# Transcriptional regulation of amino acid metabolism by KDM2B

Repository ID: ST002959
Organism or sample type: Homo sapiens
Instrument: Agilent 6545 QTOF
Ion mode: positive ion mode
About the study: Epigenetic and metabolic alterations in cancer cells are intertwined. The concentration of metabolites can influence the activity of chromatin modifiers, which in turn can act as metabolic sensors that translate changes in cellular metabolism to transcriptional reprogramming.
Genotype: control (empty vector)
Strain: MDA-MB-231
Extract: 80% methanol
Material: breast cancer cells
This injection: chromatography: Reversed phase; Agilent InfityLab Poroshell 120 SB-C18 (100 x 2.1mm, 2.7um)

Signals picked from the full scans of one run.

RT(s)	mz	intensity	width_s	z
725	253.1066	5.2e5	5	1
725	181.0379	5.1e5	35	-
725	239.1273	5.1e5	14	1
725	284.1849	2.5e5	8	-
725	288.1946	2.3e5	14	-
727	114.0550	2.6e5	6	-
728	197.1645	8.2e5	6	1
728	186.2212	3.1e5	5	-
728	261.1685	1.9e5	4	-
728	278.1953	1.8e5	6	-
729	306.1904	5.3e5	5	1
729	334.2217	2.2e5	9	1
729	276.1799	1.9e5	17	-
730	181.0489	7.7e5	3	-
730	268.1539	5.2e5	4	-
730	217.1219	2.2e5	4	-
730	289.1634	1.9e5	5	-
731	139.1114	5.3e5	6	1
731	248.1850	1.6e5	7	-
732	158.0122	8.9e5	299	-
732	157.1219	6.1e5	6	-
732	203.1269	6.0e5	5	-
732	220.1536	2.3e5	5	-
732	202.2160	9.6e5	4	-
733	261.2527	8.4e5	5	-
733	181.1581	1.9e5	3	-
734	198.1846	3.5e5	5	-
735	191.1639	1.5e6	5	-
735	192.1378	8.6e5	4	-
735	213.1956	7.2e5	5	-
735	236.2212	6.0e5	6	-
735	257.1737	4.6e5	5	-
735	243.1583	3.7e5	6	-
735	274.2005	3.5e5	6	-
735	208.1903	2.7e5	6	-
735	288.2163	3.7e5	4	-
735	134.9963	3.6e5	21	-
736	183.1488	2.8e5	4	-
737	384.2951	2.8e5	10	1
737	270.2170	2.1e5	6	-
737	229.1427	1.7e5	11	-
737	268.1539	1.5e6	5	1
737	181.0489	1.2e6	4	-
737	150.0262	1.7e5	3	-
737	153.0905	1.6e5	30	-
738	163.0386	1.1e6	4	-
738	262.2367	6.6e5	5	1
740	251.1267	1.1e6	4	1
741	234.1694	9.7e5	5	-
741	217.1430	4.5e5	5	-
741	153.1269	1.9e5	3	-
742	245.1738	7.9e5	5	-
742	230.1743	5.2e5	6	-
742	231.1586	3.5e5	5	-
742	326.1591	2.5e5	5	-
742	290.1956	2.3e5	18	-
742	151.1113	1.6e5	56	-
742	718.9047	2.5e5	4	2
742	275.2325	1.6e5	6	-
743	169.1220	5.7e5	6	-
743	114.0550	2.8e5	16	-
743	127.0389	2.0e5	222	-
744	420.1283	6.1e5	5	1
744	304.2107	1.6e5	52	1
746	257.2216	3.7e5	4	-
746	233.1168	2.8e5	4	-
747	240.1590	1.5e6	5	-
747	197.1645	7.1e5	6	1
748	475.2062	1.3e6	11	1
748	492.2328	6.9e5	10	1
748	520.2648	3.9e5	11	1
748	384.2474	1.6e5	3	2
748	153.0905	1.6e5	9	-
749	229.1789	4.1e5	6	-
749	332.2245	3.8e5	4	2
749	260.2214	3.5e5	5	1
749	151.1478	3.3e5	5	-
749	249.1474	3.0e5	6	-
749	436.2536	3.2e5	5	-
749	215.1637	3.1e5	11	-
752	533.3258	6.9e5	5	1
752	277.2478	5.7e5	4	-
752	184.1692	2.1e5	6	-
752	516.2982	1.6e5	6	1
752	324.1904	4.7e5	4	-
752	307.1647	2.5e5	3	-
752	352.2225	1.7e5	4	-
753	228.1949	3.4e5	4	-
754	270.1694	1.6e6	5	1
754	235.1324	1.4e6	7	-
754	133.0791	1.2e6	163	-
754	200.1641	1.6e5	5	-
754	195.1012	5.7e5	6	1
754	298.2006	2.4e5	5	-
755	183.1377	4.0e5	6	-
756	307.0957	1.2e6	5	1
757	114.0550	2.4e5	3	-
757	135.0801	3.5e5	10	-
757	323.1590	2.7e5	4	-
757	153.1269	2.4e5	16	-
757	157.1331	2.2e5	54	-
757	318.2997	1.8e5	3	-
758	381.2428	1.2e6	4	2
758	430.2602	4.3e5	5	2
758	441.7980	3.0e5	5	2
758	793.5052	2.2e5	4	1
758	466.1993	2.1e5	4	1
758	573.3731	1.8e5	4	1
759	253.1064	2.3e5	5	-
761	296.1853	7.6e5	5	1
761	249.1474	2.5e5	7	-
761	265.1033	4.8e5	5	1
762	225.1955	3.6e5	4	-
762	185.1532	3.3e5	17	-
763	114.0550	2.8e5	9	-
764	134.9962	3.5e5	8	-
764	197.1644	1.1e6	6	1
765	195.1375	1.7e5	11	-
766	255.1585	1.6e6	5	-
766	300.2157	9.5e5	4	1
766	420.3182	3.9e5	10	-
766	89.1158	1.9e5	10	-
766	270.2054	1.6e5	5	-
768	163.1324	1.9e5	29	-
769	203.2115	1.1e6	5	1
769	315.2996	3.1e5	4	-
769	508.1921	2.8e5	10	1
770	105.0718	5.7e5	82	-
770	231.1586	2.6e5	5	-
770	217.1427	2.2e5	6	-
771	299.1607	7.1e5	6	-
771	125.9861	4.0e5	328	-
771	211.1798	6.7e5	8	1
771	479.3580	3.2e5	4	1
771	235.1683	2.4e5	70	-
771	372.2364	1.9e5	8	-
771	283.2624	1.9e5	257	-
771	139.1114	1.7e5	17	-
771	500.1848	1.6e5	5	-
772	287.2321	6.5e5	3	-
772	200.1641	4.9e5	6	-
772	302.2314	3.2e5	23	-
772	275.2319	2.5e5	3	-
772	169.0856	2.3e5	25	-
772	328.1421	1.8e5	4	-
773	273.2055	1.4e6	4	1
773	180.1743	1.4e6	4	-
773	331.2577	1.0e6	4	1
773	317.2791	9.2e5	4	-
773	163.1478	6.2e5	3	1
773	181.1583	5.3e5	4	-
773	330.1357	3.6e5	6	-
773	209.1531	3.0e5	6	-
773	138.1274	2.7e5	3	-
773	124.1119	2.6e5	3	-
773	121.1011	2.2e5	17	-
773	303.2633	2.2e5	5	-
773	823.5132	6.5e5	5	1
773	314.1627	2.4e5	4	-
773	282.1459	1.8e5	5	-
774	679.4374	2.8e5	4	1
775	366.2373	4.3e5	5	2
775	438.2463	1.9e5	4	2
775	859.5108	1.8e5	4	1
776	349.2108	7.6e5	5	1
777	113.0960	3.4e5	4	-
777	434.2734	3.3e5	4	2
777	223.1322	2.8e5	6	-
778	306.1690	1.8e5	3	-
778	316.2109	1.8e5	10	-
778	163.1324	1.9e5	4	-
779	195.1140	2.9e5	8	-
779	398.8775	2.3e5	49	-
780	219.1739	3.5e5	5	-
780	328.2105	2.3e5	5	-
780	229.1789	6.3e5	3	-
780	215.1636	5.4e5	6	-
780	260.2213	2.2e5	7	-
781	232.1901	3.1e5	8	1
781	247.1640	1.8e5	5	-
782	197.1644	7.6e5	6	-
782	713.4491	4.0e5	4	2
782	475.9682	2.2e5	4	3
782	301.1996	1.6e5	11	-
782	103.1312	6.7e5	97	-
782	320.2052	3.4e5	6	1
783	163.1113	2.2e5	3	-
783	346.2583	1.5e5	9	-
784	273.2528	1.2e6	6	1
784	305.2789	5.4e5	5	-
784	243.1950	4.5e5	6	-
784	318.2268	2.1e5	13	-
784	203.1062	1.8e5	8	-
785	399.1281	2.5e5	9	-
785	265.1421	1.7e5	4	-
785	193.1580	1.7e5	8	-
785	257.2215	5.5e5	4	-
785	706.4430	4.4e5	5	2
785	134.9963	3.3e5	6	-
785	270.2052	2.7e5	5	-
785	167.0223	2.6e5	236	-
785	89.1157	2.1e5	16	-
787	163.1323	1.9e5	6	-
790	475.3640	7.0e5	6	1
790	310.1636	3.6e5	5	-
790	177.0066	1.8e5	103	-
790	851.9172	1.6e5	5	-
790	145.0492	1.6e5	209	-
790	419.3011	1.5e6	4	-
790	453.3333	4.1e5	6	-
790	223.6193	3.8e5	5	-
790	114.0549	2.9e5	20	-
790	824.5991	2.3e5	4	-
790	414.2144	2.2e5	7	-
790	231.6057	1.9e5	3	-
791	477.3781	1.6e6	6	1
791	407.3006	1.3e6	6	-
791	435.3313	7.4e5	6	-
791	826.5785	5.9e5	5	1
791	291.1916	4.6e5	6	-
791	182.9847	3.8e5	348	-
791	361.2325	2.9e5	5	-
791	1171.8190	2.5e5	3	1
791	476.1833	2.2e5	4	-
791	460.2121	2.1e5	5	-
791	616.4780	1.9e5	5	-
792	773.4928	6.2e5	4	1
792	437.3104	3.9e5	6	1
792	293.1742	1.6e5	6	-
792	230.2110	3.4e5	5	-
792	503.2007	2.0e5	8	-
792	520.2276	1.6e5	8	-
793	271.1897	3.8e5	5	-
793	257.1740	2.8e5	6	-
793	274.2005	2.0e5	5	-
793	225.1954	2.0e5	3	-
793	173.0285	1.7e5	11	-
794	315.2635	2.3e5	5	-
794	243.1949	1.9e5	11	-
794	302.2313	2.8e5	6	1
795	177.1269	3.8e5	4	-
796	304.2106	2.0e5	7	-
796	442.3357	2.0e5	10	-
796	219.1585	5.5e5	5	-
796	251.7325	3.9e5	4	2
796	135.0800	3.2e5	8	-
796	236.1849	3.1e5	5	-
796	230.1742	2.6e5	6	-
796	167.1424	2.3e5	8	-
796	89.0793	2.0e5	6	-
797	195.1374	4.8e5	6	1
798	335.0899	7.9e5	5	1
798	213.1477	2.9e5	13	-
798	227.1635	1.9e5	6	-
798	153.0905	1.7e5	25	-
799	217.1430	5.6e5	5	1
799	841.4801	4.2e5	5	1
799	314.3046	2.9e5	4	1
799	309.1797	1.8e5	4	-
799	276.2162	1.6e5	4	-
799	427.2664	1.3e6	4	2
799	248.1850	1.2e6	5	1
799	259.1892	1.2e6	4	1
799	231.1585	6.5e5	5	-
799	245.1737	5.8e5	3	-
799	853.5250	5.7e5	4	1
799	234.1693	3.1e5	5	-
799	288.1947	2.5e5	22	-
799	464.3729	2.5e5	29	-
799	253.1402	2.2e5	4	-
799	283.2624	1.7e5	47	-
799	318.1905	1.6e5	23	-
800	388.2434	2.6e5	4	1
800	111.0805	2.3e5	139	-
801	228.1948	9.1e5	6	-
801	242.2105	3.6e5	5	-
801	269.2105	2.1e5	13	-
801	325.2001	1.9e5	18	-
801	321.2743	1.7e5	5	-
801	350.1018	1.2e6	4	1
801	327.0071	1.0e6	9	1
801	289.2472	5.9e5	11	-
801	245.1935	4.4e5	5	-
801	331.0015	3.2e5	9	-
801	212.1637	2.5e5	4	-
801	303.1790	2.0e5	5	-
801	224.0622	1.9e5	25	-
801	374.0619	1.7e5	9	-
802	165.1272	3.1e5	6	-
802	372.0656	2.1e5	9	-
802	287.2208	2.1e5	28	-
802	357.1656	1.8e5	4	-
802	258.1003	1.6e5	15	-
803	223.0632	1.3e6	28	-
803	262.2003	3.2e5	7	-
804	313.1793	2.6e5	4	1
804	331.1900	1.7e5	5	-
805	246.1690	2.7e5	6	-
805	229.1427	2.6e5	5	-
805	274.2005	1.6e5	5	-
806	163.1114	2.3e5	4	-
806	463.2957	3.6e5	6	2
806	233.1741	2.2e5	4	-
807	320.2054	2.8e5	12	-
807	327.1796	1.6e5	6	-
808	181.0379	6.3e5	194	-
808	188.1639	3.7e5	4	-
808	97.0650	2.8e5	315	-
809	153.1269	6.9e5	6	1
809	378.2110	1.8e5	7	1
810	242.2106	5.5e5	5	-
810	426.2761	4.1e5	4	2
810	240.1951	2.4e5	5	-
811	255.2425	1.2e6	11	1
811	258.1692	4.1e5	4	-
811	267.2675	1.7e5	27	-
811	792.4985	8.0e5	5	2
811	528.6660	5.9e5	4	3
811	232.1903	2.3e5	16	-
811	144.0653	2.1e5	275	-
812	785.4886	7.9e5	4	2
812	300.3254	5.8e5	4	1
812	523.9948	2.3e5	4	3
813	310.2006	2.2e5	6	-
814	217.1219	1.1e6	8	1
814	219.1371	6.1e5	5	1
815	251.1268	3.8e5	4	1
815	821.5371	3.5e5	4	1
815	166.0858	2.2e5	107	-
815	262.2003	1.7e5	4	-
816	183.1376	1.2e6	4	1
816	137.1322	2.9e5	7	-
816	215.1636	2.4e5	11	-
816	487.2066	7.3e5	6	1
816	504.2325	6.7e5	5	1
816	532.2641	2.3e5	6	1
817	770.4817	2.7e5	5	2
817	513.9914	2.0e5	4	3
819	255.1218	2.9e5	4	1
819	181.1581	2.5e5	4	-
819	328.2107	2.3e5	12	-
819	293.1733	2.1e5	6	-
819	234.2059	2.0e5	3	-
819	333.1663	2.0e5	5	-
819	209.1165	2.0e5	4	-
820	267.1944	3.3e5	18	-
820	294.2266	2.7e5	5	-
820	288.1946	2.3e5	7	-
821	239.1273	2.4e5	21	-
821	161.0956	1.7e5	11	-
821	113.0597	1.6e5	296	-
821	237.1112	2.6e5	6	-
821	277.1788	2.2e5	6	-
821	195.1012	1.6e5	4	-
822	318.2797	5.5e5	4	1
823	193.1217	3.6e5	5	-
823	207.1372	4.6e5	5	-
824	925.5827	5.3e5	5	1
824	114.0550	3.0e5	33	-
824	246.1517	2.8e5	6	-
824	239.2000	2.0e5	4	-
824	534.3437	2.0e5	4	3
824	256.2628	1.8e5	3	-
825	206.1898	2.6e5	6	-
825	349.1063	1.8e5	5	1
826	240.1952	6.2e5	5	-
826	318.2995	6.1e5	4	1
826	303.2629	3.5e5	4	-
826	523.9949	7.5e5	5	3
826	427.2453	1.7e5	4	-
827	272.2578	6.5e5	6	1
828	231.1586	3.8e5	6	-
828	285.2054	3.5e5	10	-
828	245.1738	3.3e5	3	-
828	246.2056	2.7e5	4	-
828	342.1896	2.1e5	6	-
828	248.1850	1.8e5	6	-
828	292.1536	1.7e5	5	-
829	229.1790	4.3e5	15	-
829	151.1478	1.8e5	6	-
830	214.2521	1.3e6	4	1
830	317.1946	1.3e6	4	1
830	201.1269	7.1e5	4	1
830	312.2158	7.0e5	5	1
830	362.2531	4.6e5	4	1
830	340.2471	3.8e5	4	-
830	331.2102	3.0e5	4	-
830	227.2001	1.2e6	3	-
831	209.1531	3.4e5	6	1
831	302.2313	3.2e5	13	1
831	153.1269	2.4e5	10	-
832	288.2886	9.1e5	8	-
832	245.1931	2.0e5	16	-
833	287.2688	3.0e5	4	-
833	114.0914	2.3e5	4	-
833	371.1823	1.6e5	4	-
833	193.1217	3.6e5	6	-
833	249.1476	2.6e5	6	-
833	271.2256	1.7e5	6	-
833	221.1164	1.6e5	6	-
